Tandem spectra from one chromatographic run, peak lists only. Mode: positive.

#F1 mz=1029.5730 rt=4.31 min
480.2770:999 498.2871:272 481.2798:244 462.2675:204 516.2990:75 514.2812:65 499.2900:63 482.2761:59 463.2698:52 496.2712:51

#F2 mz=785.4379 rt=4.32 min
480.2777:999 538.2791:447 481.2848:374 498.2891:318 516.3030:197 462.2693:174 463.2697:162 482.2884:134 126.0220:117 496.2827:97 539.2823:92 500.2866:70 520.2656:65 337.2541:64 518.3059:61 535.3290:56 497.2713:52 478.2564:51 460.2504:50 514.2905:49 531.2961:42

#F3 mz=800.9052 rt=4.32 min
480.2845:999 462.2735:246 498.2805:192 481.2758:179 482.2671:92 355.2701:90 499.2813:87 337.2489:84 540.3008:78 516.2947:74 496.2729:71 537.2759:71 532.3230:63 516.1862:61 126.0226:58 500.2888:58 514.2827:58 534.1821:55 531.2903:53 519.3755:50

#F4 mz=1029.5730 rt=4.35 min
496.2730:999 480.2767:545 514.2831:406 497.2751:269 498.2850:214 478.2617:182 481.2801:155 462.2671:123 515.2877:104 460.2528:68 516.2988:61 479.2660:53 482.2792:44 499.2929:42

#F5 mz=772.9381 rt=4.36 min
496.2713:999 480.2777:469 514.2840:232 478.2613:227 497.2785:200 481.2757:196 498.2849:186 462.2685:153 516.3000:90 126.0206:85 515.2879:80 460.2648:78 479.2667:73 482.2894:66 463.2688:61 499.2880:56 355.2611:55

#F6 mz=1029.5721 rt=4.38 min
496.2720:999 480.2772:644 498.2839:275 462.2668:249 497.2741:249 514.2820:238 478.2614:196 481.2795:134 516.2963:80 479.2660:77 499.2907:69 463.2693:66 515.2831:51 460.2516:45 126.0206:41

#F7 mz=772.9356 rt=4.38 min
496.2719:999 480.2764:699 497.2738:334 462.2683:288 498.2874:191 478.2630:172 514.2791:171 481.2874:163 126.0207:144 515.2833:93 463.2749:91 499.2780:91 516.2975:83 479.2649:81 482.2917:51 460.2483:41

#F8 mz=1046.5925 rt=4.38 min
496.2733:999 480.2719:540 514.2861:537 497.2774:470 531.3138:298 478.2622:269 462.2760:230 536.2606:179 498.2724:131 1029.5771:129 517.2992:127 481.2801:123 479.2741:122 516.2861:102 538.2771:84 128.0278:76 499.2869:72 1031.5616:72 771.3486:71 482.2697:70 483.2763:70 86.0984:69 500.2861:69 1044.8560:69 460.2349:68 204.0890:67 514.1737:66 1011.5368:66

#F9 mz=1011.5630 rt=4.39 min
498.2869:999 480.2798:338 462.2667:277 499.2914:226 496.2704:181 497.2690:125 372.2145:92 260.1041:83 891.4780:81 229.1192:80 378.1411:80 1003.5014:79 355.2505:75 101.0729:72 126.0231:70 290.1521:70 450.2961:68 902.3132:66 275.1085:65 371.2101:62 500.2862:62 181.1231:61 213.0831:59 444.2946:59 356.1846:58 300.2066:56 390.1247:54 302.1389:53

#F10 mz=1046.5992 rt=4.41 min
496.2726:999 480.2781:491 498.2805:398 514.2811:326 497.2712:313 536.2605:265 478.2573:171 516.2986:153 533.3320:127 481.2835:124 462.2688:123 531.3208:115 479.2505:113 482.2676:113 518.2589:106 515.2859:96 460.2511:92 499.2893:92 497.2329:82 514.2353:81 538.2784:76 539.2830:75 517.3160:74 726.1936:74 1021.1459:74 776.4047:70 532.3201:68 1044.2245:63

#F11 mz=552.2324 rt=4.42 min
552.2350:999 184.0756:213 534.2286:203 535.2333:121 536.2363:111 537.2138:57 461.2498:52 148.0045:47 518.2232:46 524.2261:44 120.0782:40 150.0030:39 506.2263:38 337.2575:37 305.1648:35 408.1707:34 478.2166:34 401.1428:34 199.1219:33 111.0489:32 314.1392:30 356.1489:30 444.2354:30 544.2136:30 500.1829:29 523.7191:29 218.1672:29 500.2170:28

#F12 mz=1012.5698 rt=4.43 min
496.2733:999 497.2785:346 498.2856:197 478.2651:196 480.2772:142 499.2976:71 479.2661:69 462.2758:58 460.2519:41 126.0229:40

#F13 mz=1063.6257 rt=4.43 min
496.2766:999 497.2753:284 518.2528:186 1011.5717:150 992.5644:135 1049.5477:109 480.2702:104 1049.5151:104 481.2998:96 514.3141:85 884.5933:78 533.3271:77 884.5333:75 1046.4678:68 536.2545:68 993.5345:68 515.3138:67 538.2861:66 1047.4976:66 1048.4948:59 482.2888:57 531.3109:57 1027.5809:55 519.2732:52 1012.6091:51 1029.5554:51 828.2401:50 126.0234:50

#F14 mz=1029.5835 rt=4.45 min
496.2801:999 498.2947:367 497.2811:310 480.2814:239 478.2699:140 481.2841:98 520.2791:97 499.2929:79 462.2707:73 515.3156:69 479.2762:63 494.2562:51 353.2527:48 126.0228:47 514.2911:47 463.2762:46 516.3188:45

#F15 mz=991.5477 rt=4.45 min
496.2788:999 498.2919:876 497.2776:346 478.2710:233 480.2794:176 499.3078:167 479.2665:128 126.0251:106 462.2740:85 159.0912:80 353.2560:75 514.2963:68 481.2740:66 869.5541:65 868.5260:60 496.2022:59 463.2121:57 371.2584:57 218.1107:56 463.2661:55 226.1730:52 468.2814:50 386.2120:48 355.2545:48 309.2497:46 313.1379:46 478.1397:45 131.0674:44

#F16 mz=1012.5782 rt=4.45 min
496.2758:999 498.2939:949 499.2984:353 480.2882:238 497.2835:235 500.2955:133 481.2902:112 462.2621:105 993.5801:75 514.2783:63 994.5535:62 512.2711:60 480.2508:53 478.2659:51 520.2716:51 478.2924:47 353.2472:47

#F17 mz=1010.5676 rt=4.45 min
498.2902:999 496.2781:734 499.2977:300 497.2883:275 480.2789:202 993.5626:183 512.2751:95 514.2875:93 500.2948:89 994.5665:84 481.2894:84 462.2701:82 536.2573:74 516.3224:67 995.5715:62 496.2251:58 463.2682:58 513.2842:54 478.1904:50 970.9756:41 884.5398:41 991.5447:40

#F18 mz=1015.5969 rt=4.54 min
462.2669:999 480.2785:769 498.2888:611 463.2701:299 516.2993:296 481.2838:242 499.2916:174 464.2764:164 337.2534:102 517.3030:76 500.2905:57 482.2823:57 465.2780:43

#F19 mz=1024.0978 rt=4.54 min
498.2878:999 516.3007:875 480.2783:466 1015.6025:430 1016.6052:333 517.3054:297 499.2911:279 462.2680:257 1017.5936:136 481.2859:116 518.2932:108 463.2683:95 1018.6265:63 500.2934:52 464.2716:51 482.2839:46 496.2680:45 519.2997:44

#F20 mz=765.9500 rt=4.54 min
462.2670:999 498.2880:782 480.2778:727 516.2995:425 463.2685:277 499.2907:206 481.2834:196 464.2780:147 517.3061:125 337.2513:89 500.2934:76 518.2933:66 482.2813:55

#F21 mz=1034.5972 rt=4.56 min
462.2672:999 498.2885:909 480.2781:892 516.2997:450 463.2710:330 1031.5929:305 499.2917:287 481.2807:277 1032.5967:211 517.3035:147 464.2686:94 500.2901:92 482.2784:81 337.2525:61 518.3031:43

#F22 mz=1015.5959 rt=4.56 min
462.2674:999 480.2779:707 498.2843:698 516.3002:348 463.2726:262 499.2918:182 481.2830:174 337.2524:143 464.2722:140 517.2978:75 482.2795:58 518.2902:47 500.2874:42 319.2438:41 501.2914:41

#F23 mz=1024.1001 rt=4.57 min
516.3008:999 498.2872:848 480.2826:408 1015.5996:215 462.2682:208 499.2921:155 517.3104:152 1016.6010:132 481.2781:128 517.2811:123 1017.6060:109 1013.5885:99 496.2749:82 500.3281:59 499.2597:57 501.3081:57 463.2693:56 479.2849:46 481.2432:45 1018.5964:45 509.3088:42

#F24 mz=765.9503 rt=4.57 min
462.2700:999 498.2886:593 480.2779:504 463.2707:339 516.3011:306 499.2957:222 481.2858:156 517.3105:105 464.2844:80 482.2866:79 516.2584:76 337.2502:65 465.2808:59 499.2448:56 462.2153:45 500.3228:42

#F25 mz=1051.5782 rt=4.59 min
1031.5990:999 516.2968:666 1032.5951:625 498.2898:503 533.3262:369 517.3028:227 480.2777:224 1033.5936:206 499.3027:193 462.2663:148 1034.5995:146 534.3360:128 538.2888:123 463.2705:97 481.2878:85 535.3396:84 518.2980:81 1033.4988:61 464.2610:55 1032.4860:45 539.3006:45 500.2889:43 1031.4808:41 1032.4148:40

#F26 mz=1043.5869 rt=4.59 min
1031.5912:999 1032.5963:636 498.2909:531 516.2999:519 480.2798:317 533.3254:293 1033.5916:200 462.2682:170 517.3093:167 534.3323:161 538.2828:120 499.2950:115 1034.6094:111 481.2837:92 463.2744:90 518.2982:64 535.3295:49 500.2831:48 1035.5809:48 539.2810:44

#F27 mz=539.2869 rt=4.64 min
148.0044:999 413.2664:344 484.2489:328 502.2620:298 395.2596:256 337.2530:175 485.2543:161 359.2340:157 520.2736:155 462.2685:145 396.2643:135 128.0161:129 320.2469:119 248.0923:112 319.2501:107 415.2750:99 500.2243:94 199.1476:91 377.2474:86 520.2406:83 414.2655:80 503.2565:80 147.9800:79 360.2312:71 463.2734:71 536.2343:70 414.2925:65 228.1424:64

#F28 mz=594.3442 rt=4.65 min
184.0734:999 104.1072:238 554.2402:117 594.3451:98 258.1103:88 436.2024:74 572.2510:68 352.1602:59 186.0973:56 576.3435:55 185.0664:53 123.1189:52 199.0934:52 555.2562:51 212.1309:50 462.2668:50 156.0086:48 462.1873:46 437.2175:44

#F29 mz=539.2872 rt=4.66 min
148.0036:999 484.2578:302 395.2553:260 413.2715:166 150.0005:152 462.2716:138 502.2581:137 338.2595:119 520.2690:119 463.2628:100 396.2694:96 503.2586:84 485.2550:82 485.2256:76 377.2466:72 521.2761:72 337.2566:71 184.0794:71 227.1465:70 359.2449:64 537.2350:59 126.0207:58 230.1617:54 329.1590:51 486.2535:50 487.2490:50 504.2314:48 389.1545:45

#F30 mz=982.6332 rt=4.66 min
462.2689:999 480.2726:491 463.2740:295 498.2932:259 516.2989:187 337.2519:148 481.3004:117 464.2661:97 499.3029:94 241.1611:81 517.3106:67 290.1678:61 481.2300:59 482.2949:57 220.0992:54

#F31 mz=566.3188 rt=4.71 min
184.0734:999 104.1073:184 185.0819:108 186.1131:56 531.2985:46

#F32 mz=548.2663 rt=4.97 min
184.0736:999 104.1049:179 124.9998:127 230.0984:77 86.0969:77 221.1087:70 183.1181:69 168.1142:58 130.0690:55 285.1143:55 205.1206:53 132.0849:52 151.1092:52 149.0942:50 161.1388:50 173.0201:49 197.1190:47 365.0761:46 297.1806:45 109.1010:45 349.2739:43 534.3019:43 156.1022:42 187.0945:42 210.1556:42 336.1725:42 163.0193:41 398.2138:41

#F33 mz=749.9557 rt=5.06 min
464.2802:999 482.2912:369 465.2852:352 483.2946:118 466.2795:99 500.2998:57 484.2860:42

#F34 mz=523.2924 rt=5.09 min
148.0028:999 486.2658:385 487.2692:149 184.0722:119 504.2921:87 223.1471:70 361.2442:68 326.1323:68 321.2621:58 254.0487:55 86.0957:54 149.0090:54 107.0881:50 467.2931:49 489.2715:49 488.2758:48 150.1403:47

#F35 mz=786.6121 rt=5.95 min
184.0746:999 159.0908:129 256.1324:104 786.6032:100 298.1111:73 227.1785:72 243.1337:70 355.1970:66 459.3167:61 185.0811:61 86.0951:53 309.1621:48 327.2086:48 129.1032:47 147.0575:45 186.0875:44 200.1371:44 238.1203:42 440.2537:42 618.1408:41

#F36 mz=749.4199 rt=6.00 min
437.1921:999 438.1957:232 184.0740:110 110.0716:73 86.0958:59 159.0900:54 129.1037:53 136.0790:45 439.1920:45 415.2026:43 120.0787:42

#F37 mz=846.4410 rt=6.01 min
415.2111:999 119.0852:613 281.1372:383 135.0798:265 416.2137:263 437.1925:141 120.0870:67 282.1414:64 397.2049:46 417.2183:43

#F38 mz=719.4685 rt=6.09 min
407.2373:999 408.2419:316 184.0733:195 110.0730:131 130.0693:89 369.1691:89 221.1003:72 132.0835:70 159.0953:65 183.1470:60 368.1606:60 119.0862:58 210.1169:53 259.1628:53 215.1359:51 245.0848:50 391.1708:48 152.0751:47 211.1335:45 107.0877:44 129.0883:44 337.1438:43 120.0758:43 320.1742:42 86.0916:41 306.0696:41 196.1050:41 187.0574:40

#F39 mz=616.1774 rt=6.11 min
616.1770:999 557.1635:469 184.0788:156 558.1646:137 163.1469:75 335.1758:69 614.1891:66 136.0090:61 230.0960:59 367.3342:57 183.1763:50 227.1788:50 291.2655:50

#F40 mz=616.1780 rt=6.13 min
616.1763:999 557.1645:212 184.0747:174 558.1735:135 191.1841:65 555.1640:65 186.1042:64 558.0149:64 142.0517:59 180.9646:53 267.8793:52 476.3180:52 486.2945:52 160.0760:50 558.1183:50

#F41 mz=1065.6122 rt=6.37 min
520.3384:999 184.0726:607 521.3445:322 546.2822:235 544.3319:112 522.2747:107 361.2745:107 337.2741:97 547.2897:88 287.2313:64 522.3442:63 185.0761:62

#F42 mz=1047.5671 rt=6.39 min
502.2908:999 503.2956:301 184.0732:261 361.2694:213 544.3392:173 484.2780:168 526.2941:151 478.2943:112 548.2795:79 545.3383:63 520.3365:55 504.2976:49 527.2966:47 216.0674:45 546.2742:45 337.2655:40

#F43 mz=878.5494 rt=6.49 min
542.3197:999 104.1060:450 483.2510:374 543.3231:264 566.3207:199 184.0734:152 544.3391:145 484.2538:101 567.3250:72 507.2490:65 568.3358:45 105.1099:43

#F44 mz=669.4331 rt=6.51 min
359.2207:999 184.0730:574 360.2266:110 333.2001:98 357.1867:76 361.2427:70 623.0362:41

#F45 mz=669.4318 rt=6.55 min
359.2173:999 360.2231:230 184.0739:104 333.2014:100 361.2313:89

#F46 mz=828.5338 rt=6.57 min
518.3195:999 459.2479:403 519.3242:215 146.9827:131 184.0722:124 460.2516:113 520.3242:63 313.2741:50

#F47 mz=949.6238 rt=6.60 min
184.0733:999 496.3360:919 185.0768:215 497.3414:160 454.2847:71 313.2683:65 173.0524:55 543.2830:52 498.3565:49 187.1466:47 177.0899:46 478.3065:46 454.2299:45 168.0296:42 104.1074:41 297.1805:41 572.2436:40

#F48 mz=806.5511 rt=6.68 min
496.3376:999 184.0719:648 497.3410:269 104.1065:186 478.3305:61 185.0774:59 518.3195:52 105.1136:50 93.0308:42

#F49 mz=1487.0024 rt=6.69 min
991.6729:999 992.6722:562 496.3396:379 1487.0020:280 993.6768:171 497.3432:114 994.7026:41 991.5232:40

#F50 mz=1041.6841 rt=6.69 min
496.3404:999 546.3540:648 497.3416:269 1041.6954:233 547.3568:179 184.0737:142 104.1047:104 518.3198:63 548.3583:56

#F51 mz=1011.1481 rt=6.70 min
518.3128:999 496.3362:653 104.1050:322 519.3177:242 1011.1548:176 497.3421:149 184.0717:132 599.4417:128 510.3530:111 498.3477:87 519.2685:85 520.3358:82 992.6865:82 102.0556:66 995.5111:65

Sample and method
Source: Mus musculus
MS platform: maXis
Study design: Blood samples from antibiotic-treated mice were profiled by mass spectrometry.
Material: blood
Method: maXis qTOF
Dataset: Antibiotic Mice blood 2.11.19
